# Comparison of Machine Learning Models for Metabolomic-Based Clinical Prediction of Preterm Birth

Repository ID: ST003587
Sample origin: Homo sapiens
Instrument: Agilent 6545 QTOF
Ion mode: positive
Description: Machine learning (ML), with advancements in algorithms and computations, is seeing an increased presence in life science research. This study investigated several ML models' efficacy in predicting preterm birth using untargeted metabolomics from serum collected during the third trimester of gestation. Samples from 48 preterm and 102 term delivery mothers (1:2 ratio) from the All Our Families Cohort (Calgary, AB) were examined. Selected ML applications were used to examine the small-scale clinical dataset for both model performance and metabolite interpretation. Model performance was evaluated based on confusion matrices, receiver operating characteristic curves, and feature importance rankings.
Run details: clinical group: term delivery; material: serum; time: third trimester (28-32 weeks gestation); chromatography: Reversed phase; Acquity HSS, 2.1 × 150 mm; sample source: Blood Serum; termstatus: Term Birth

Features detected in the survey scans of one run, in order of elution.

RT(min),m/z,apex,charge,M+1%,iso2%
4.43,361.182,6.3e2,-,-,-
4.43,739.329,3.6e2,2,85,-
4.43,238.112,7.8e2,-,-,-
4.43,169.120,4.9e2,-,-,-
4.43,420.731,3.5e2,-,-,-
4.43,528.289,2.7e2,-,-,-
4.44,506.277,4.4e2,2,92,-
4.44,497.773,6.0e2,2,45,-
4.45,192.099,3.7e2,-,-,-
4.45,943.987,3.6e2,-,-,-
4.45,516.758,3.6e2,-,-,-
4.46,275.136,1.3e3,-,-,-
4.46,477.305,5.0e2,-,-,-
4.46,248.125,4.7e2,-,-,-
4.46,749.381,3.7e2,-,-,-
4.46,265.104,3.7e2,-,-,-
4.46,708.412,3.2e2,-,-,-
4.46,277.141,3.0e2,-,-,-
4.46,171.099,6.6e2,-,-,-
4.46,258.131,5.1e2,-,-,-
4.46,269.135,3.5e2,-,-,-
4.47,193.083,1.1e3,-,-,-
4.47,455.261,6.8e2,-,-,-
4.47,476.303,3.1e2,-,-,-
4.47,251.088,6.1e2,-,-,-
4.47,257.098,4.4e2,-,-,-
4.47,222.110,2.8e2,-,-,-
4.48,200.097,7.5e2,-,-,-
4.48,207.099,6.9e2,-,-,-
4.48,255.119,6.1e2,-,-,-
4.48,212.118,3.6e2,-,-,-
4.49,407.223,7.0e2,-,-,-
4.49,358.242,1.1e3,-,-,-
4.49,341.216,4.4e2,-,-,-
4.51,175.074,7.9e2,-,-,-
4.51,530.824,2.8e2,-,-,-
4.52,179.067,8.0e2,-,-,-
4.52,562.313,3.4e2,-,-,-
4.53,197.114,1.2e3,-,-,-
4.53,329.155,3.3e2,-,-,-
4.53,552.806,1.0e3,2,77,-
4.53,818.475,3.7e2,-,-,-
4.53,97.968,2.7e2,-,-,-
4.54,229.104,1.0e3,-,-,-
4.54,561.810,5.0e2,-,-,-
4.54,86.517,4.3e2,-,-,-
4.54,583.824,4.0e2,-,-,-
4.54,260.154,2.8e2,-,-,-
4.54,192.099,9.7e2,-,-,-
4.54,639.358,4.2e2,-,-,-
4.54,129.090,3.3e2,-,-,-
4.55,513.302,7.2e2,-,-,-
4.55,504.279,3.7e2,-,-,-
4.55,495.239,3.6e2,-,-,-
4.55,612.361,4.0e2,-,-,-
4.56,166.085,4.9e2,-,-,-
4.56,269.099,4.1e2,-,-,-
4.57,210.110,7.6e2,-,-,-
4.57,617.345,4.9e2,2,65,-
4.57,248.125,4.8e2,-,-,-
4.57,386.203,4.6e2,-,-,-
4.58,253.140,8.3e2,-,-,-
4.58,224.128,4.8e2,-,-,-
4.58,144.983,4.2e2,-,-,-
4.58,249.109,3.8e2,-,-,-
4.58,608.841,6.2e2,-,-,-
4.58,221.114,4.0e2,-,-,-
4.58,294.689,3.5e2,-,-,-
4.59,476.267,5.6e2,-,-,-
4.59,566.329,5.3e2,-,-,-
4.59,358.208,6.0e2,-,-,-
4.59,196.096,5.9e2,-,-,-
4.59,171.100,2.7e2,-,-,-
4.60,608.340,9.7e2,-,-,-
4.60,123.081,8.6e2,-,-,-
4.60,588.373,4.6e2,-,-,-
4.60,225.110,1.2e3,-,-,-
4.60,323.122,4.8e2,-,-,-
4.60,220.934,2.7e2,-,-,-
4.61,199.131,7.9e2,-,-,-
4.62,212.071,4.8e2,-,-,-
4.62,64.016,3.2e2,-,-,-
4.62,245.086,5.8e2,-,-,-
4.62,402.235,3.9e2,-,-,-
4.62,273.130,3.2e2,-,-,-
4.63,58.065,8.0e2,-,-,-
4.63,347.166,7.0e2,-,-,-
4.63,265.104,5.7e2,-,-,-
4.63,211.143,5.6e2,-,-,-
4.63,239.070,1.1e3,-,-,-
4.63,251.088,3.4e2,-,-,-
4.63,174.091,3.0e2,-,-,-
4.64,104.043,9.9e2,-,-,-
4.64,138.062,5.3e2,-,-,-
4.64,451.250,4.1e2,-,-,-
4.64,97.065,3.8e2,-,-,-
4.65,663.874,6.3e2,2,101,-
4.65,86.517,4.2e2,-,-,-
4.65,673.380,3.8e2,-,-,-
4.65,139.075,5.3e2,-,-,-
4.65,221.078,4.6e2,-,-,-
4.66,234.122,7.9e2,-,-,-
4.66,192.101,5.8e2,-,-,-
4.66,91.006,4.0e2,-,-,-
4.66,137.096,3.8e2,-,-,-
4.67,532.302,3.9e2,-,-,-
4.67,672.879,3.7e2,-,-,-
4.67,402.268,1.1e3,-,-,-
4.67,191.067,3.8e2,-,-,-
4.67,615.347,3.8e2,-,-,-
4.68,183.063,7.7e2,-,-,-
4.68,205.044,3.3e2,-,-,-
4.68,233.114,1.1e3,-,-,-
4.68,719.909,5.9e2,-,-,-
4.69,286.237,7.0e2,-,-,-
4.69,728.412,4.4e2,-,-,-
4.69,273.130,3.7e2,-,-,-
4.69,664.877,3.2e2,-,-,-
4.69,283.151,6.4e2,-,-,-
4.70,279.119,4.5e2,-,-,-
4.70,783.947,3.8e2,-,-,-
4.70,378.216,3.4e2,-,-,-
4.70,719.408,8.6e2,-,-,-
4.70,250.143,6.8e2,-,-,-
4.70,143.117,4.6e2,-,-,-
4.70,670.881,3.8e2,-,-,-
4.70,291.080,2.6e2,-,-,-
4.71,229.106,9.7e2,-,-,-
4.71,163.549,8.6e2,-,-,-
4.71,399.156,8.5e2,-,-,-
4.71,169.086,5.9e2,-,-,-
4.71,774.943,5.3e2,2,111,-
4.71,261.156,5.3e2,-,-,-
4.71,217.143,4.8e2,-,-,-
4.71,728.914,3.5e2,-,-,-
4.72,386.204,6.0e2,-,-,-
4.72,350.224,4.4e2,-,-,-
4.72,143.035,4.2e2,-,-,-
4.72,189.050,3.4e2,-,-,-
4.72,531.801,6.2e2,-,-,-
4.72,97.065,3.3e2,-,-,-
4.73,211.131,6.0e2,-,-,-
4.73,720.411,3.4e2,-,-,-
4.73,207.063,3.4e2,-,-,-
4.73,120.080,1.4e3,-,-,-
4.73,624.370,8.2e2,1,41,-
4.73,335.135,4.7e2,-,-,-
4.73,221.114,4.6e2,-,-,-
4.73,100.075,3.0e2,-,-,-
4.73,192.941,2.9e2,-,-,-
4.73,97.969,2.7e2,-,-,-
4.74,219.098,9.4e2,-,-,-
4.74,735.437,7.2e2,-,-,-
4.74,483.776,5.9e2,-,-,-
4.74,238.180,5.3e2,-,-,-
4.74,784.449,3.1e2,-,-,-
4.74,86.517,2.9e2,-,-,-
4.74,257.088,6.9e2,-,-,-
4.74,587.335,5.6e2,2,78,-
4.74,615.847,2.8e2,-,-,-
4.75,168.137,5.2e2,-,-,-
4.76,253.140,7.3e2,-,-,-
4.76,830.977,4.5e2,-,-,-
4.76,677.397,4.3e2,-,-,-
4.76,323.094,4.1e2,-,-,-
4.77,427.740,4.8e2,-,-,-
4.77,283.114,3.8e2,-,-,-
4.77,405.758,3.2e2,-,-,-
4.78,398.162,5.3e2,-,-,-
4.78,642.869,5.2e2,-,-,-
4.78,218.115,3.7e2,-,-,-
4.78,698.904,4.0e2,-,-,-
4.78,121.088,3.6e2,-,-,-
4.79,251.174,6.8e2,-,-,-
4.79,247.054,5.5e2,-,-,-
4.79,513.302,3.3e2,-,-,-
4.80,209.114,1.0e3,-,-,-
4.80,830.476,5.3e2,-,-,-
4.80,754.438,3.9e2,-,-,-
4.80,231.099,3.4e2,-,-,-
4.80,726.917,3.0e2,-,-,-
4.80,391.192,5.4e2,-,-,-
4.80,698.403,4.8e2,-,-,-
4.80,886.009,3.6e2,-,-,-
4.80,666.270,3.0e2,-,-,-
4.81,161.057,1.1e3,-,-,-
4.81,261.156,4.3e2,-,-,-
4.81,782.450,3.8e2,-,-,-
4.81,211.143,3.5e2,-,-,-
4.81,788.465,3.4e2,-,-,-
4.81,895.014,2.6e2,2,106,-
4.81,165.088,8.6e2,-,-,-
4.81,131.001,2.7e2,-,-,-
4.82,446.294,8.1e2,-,-,-
4.82,227.125,4.5e2,-,-,-
4.82,839.480,3.4e2,-,-,-
4.82,490.282,2.9e2,-,-,-
4.82,414.235,2.8e2,-,-,-
4.83,272.185,7.4e2,-,-,-
4.83,197.078,4.8e2,-,-,-
